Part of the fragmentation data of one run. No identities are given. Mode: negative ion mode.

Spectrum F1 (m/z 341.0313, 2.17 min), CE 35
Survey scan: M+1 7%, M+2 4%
78.958/187 | 96.960/999 | 96.969/575

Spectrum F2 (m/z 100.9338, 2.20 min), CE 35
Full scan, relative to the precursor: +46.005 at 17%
51.183/878 | 55.107/861 | 59.043/823 | 61.236/929 | 63.181/818 | 69.340/825 | 70.441/870 | 70.837/807 | 74.413/856 | 80.463/921 | 85.743/999 | 86.992/913 | 97.851/847

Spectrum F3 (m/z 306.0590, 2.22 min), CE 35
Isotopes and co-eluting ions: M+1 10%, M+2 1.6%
61.988/999

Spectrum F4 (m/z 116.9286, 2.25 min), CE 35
99.925/914 | 116.928/999

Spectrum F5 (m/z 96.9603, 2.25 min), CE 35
78.958/548 | 79.957/337 | 96.959/999

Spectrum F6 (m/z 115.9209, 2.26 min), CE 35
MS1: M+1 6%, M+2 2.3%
72.045/46 | 98.024/44 | 99.925/999 | 115.920/938

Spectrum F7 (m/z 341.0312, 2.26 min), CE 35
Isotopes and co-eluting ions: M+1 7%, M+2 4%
78.958/149 | 96.959/999 | 96.969/519

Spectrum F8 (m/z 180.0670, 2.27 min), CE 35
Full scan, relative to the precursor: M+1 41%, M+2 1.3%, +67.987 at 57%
91.922/202 | 102.968/153 | 108.933/151 | 110.024/248 | 119.049/527 | 138.019/402 | 148.061/178 | 163.039/723 | 180.066/999

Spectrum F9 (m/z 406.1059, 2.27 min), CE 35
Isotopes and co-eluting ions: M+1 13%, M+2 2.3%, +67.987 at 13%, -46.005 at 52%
87.925/46 | 101.940/59 | 145.930/84 | 185.013/478 | 187.029/127 | 203.024/124 | 231.019/999

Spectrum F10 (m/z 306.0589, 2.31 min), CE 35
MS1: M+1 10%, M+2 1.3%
50.906/800 | 98.000/999 | 130.942/777 | 283.119/788

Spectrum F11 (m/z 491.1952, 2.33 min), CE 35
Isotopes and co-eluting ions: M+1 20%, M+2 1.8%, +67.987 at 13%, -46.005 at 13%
89.940/56 | 106.943/41 | 184.977/103 | 185.013/555 | 187.029/153 | 203.024/114 | 217.003/48 | 231.019/920 | 256.026/77 | 270.066/121 | 270.102/53 | 314.056/145 | 314.091/63 | 316.072/115 | 316.107/999 | 401.196/51

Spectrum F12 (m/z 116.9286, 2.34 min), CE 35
99.925/877 | 116.928/999

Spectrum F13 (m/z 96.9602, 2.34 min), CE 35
78.958/508 | 79.957/336 | 96.959/999

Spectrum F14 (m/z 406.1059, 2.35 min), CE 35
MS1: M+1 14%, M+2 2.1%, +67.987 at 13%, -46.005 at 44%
87.925/45 | 89.940/42 | 101.940/64 | 145.930/80 | 185.013/458 | 187.029/134 | 203.024/111 | 231.019/999

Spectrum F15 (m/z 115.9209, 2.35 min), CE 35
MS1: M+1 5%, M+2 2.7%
98.024/49 | 99.925/935 | 115.920/999

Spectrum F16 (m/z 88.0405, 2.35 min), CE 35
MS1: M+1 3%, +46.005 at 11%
52.072/301 | 69.073/329 | 88.040/999

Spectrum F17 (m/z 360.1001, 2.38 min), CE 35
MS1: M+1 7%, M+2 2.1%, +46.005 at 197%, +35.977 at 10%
78.958/48 | 87.925/106 | 89.940/113 | 96.969/58 | 141.959/40 | 182.998/65 | 184.977/187 | 185.013/999 | 187.029/95 | 201.134/62 | 203.024/408 | 227.010/44 | 231.019/750 | 270.066/97 | 270.102/46

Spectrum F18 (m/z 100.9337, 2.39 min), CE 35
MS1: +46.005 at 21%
54.967/971 | 58.148/913 | 61.544/999 | 73.276/900 | 75.500/961 | 88.505/866

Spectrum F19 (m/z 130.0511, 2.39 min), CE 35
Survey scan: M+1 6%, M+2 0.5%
88.040/999 | 130.050/89

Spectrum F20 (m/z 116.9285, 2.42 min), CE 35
99.925/862 | 116.928/999

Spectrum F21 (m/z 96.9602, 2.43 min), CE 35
78.958/503 | 79.957/353 | 96.959/999

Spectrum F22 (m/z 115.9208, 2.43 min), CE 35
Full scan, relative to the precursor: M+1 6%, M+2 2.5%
98.024/54 | 99.925/999 | 115.920/934

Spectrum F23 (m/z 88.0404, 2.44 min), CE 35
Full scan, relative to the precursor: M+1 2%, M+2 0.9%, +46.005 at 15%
55.378/414 | 56.127/457 | 56.662/380 | 61.995/381 | 65.391/388 | 69.604/463 | 88.040/999

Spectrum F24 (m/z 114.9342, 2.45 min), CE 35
71.013/938 | 75.958/57 | 91.082/58 | 97.931/787 | 114.933/999

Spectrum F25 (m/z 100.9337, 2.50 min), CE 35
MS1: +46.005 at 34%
52.016/816 | 75.925/853 | 100.933/999

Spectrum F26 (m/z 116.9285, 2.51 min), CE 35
99.925/949 | 116.928/999

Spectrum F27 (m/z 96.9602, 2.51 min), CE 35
78.958/490 | 79.957/358 | 96.959/999

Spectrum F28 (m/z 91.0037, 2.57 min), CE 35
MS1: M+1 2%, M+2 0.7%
52.515/999 | 56.598/946 | 64.674/998

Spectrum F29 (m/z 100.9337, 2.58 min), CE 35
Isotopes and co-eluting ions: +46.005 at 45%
50.075/767 | 64.984/930 | 66.748/999 | 70.209/897 | 72.489/839 | 85.676/885

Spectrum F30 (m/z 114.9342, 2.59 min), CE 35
71.013/624 | 71.065/57 | 81.872/61 | 96.057/64 | 97.931/999 | 114.933/937

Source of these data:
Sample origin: Homo sapiens
Acquired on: Thermo Fusion Tribrid Orbitrap
Study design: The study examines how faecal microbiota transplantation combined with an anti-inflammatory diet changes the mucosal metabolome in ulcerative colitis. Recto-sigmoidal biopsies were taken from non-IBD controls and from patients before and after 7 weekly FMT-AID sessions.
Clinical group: ulcerative colitis
Material: colon biopsy
Treatment: before FMT-AID
Sample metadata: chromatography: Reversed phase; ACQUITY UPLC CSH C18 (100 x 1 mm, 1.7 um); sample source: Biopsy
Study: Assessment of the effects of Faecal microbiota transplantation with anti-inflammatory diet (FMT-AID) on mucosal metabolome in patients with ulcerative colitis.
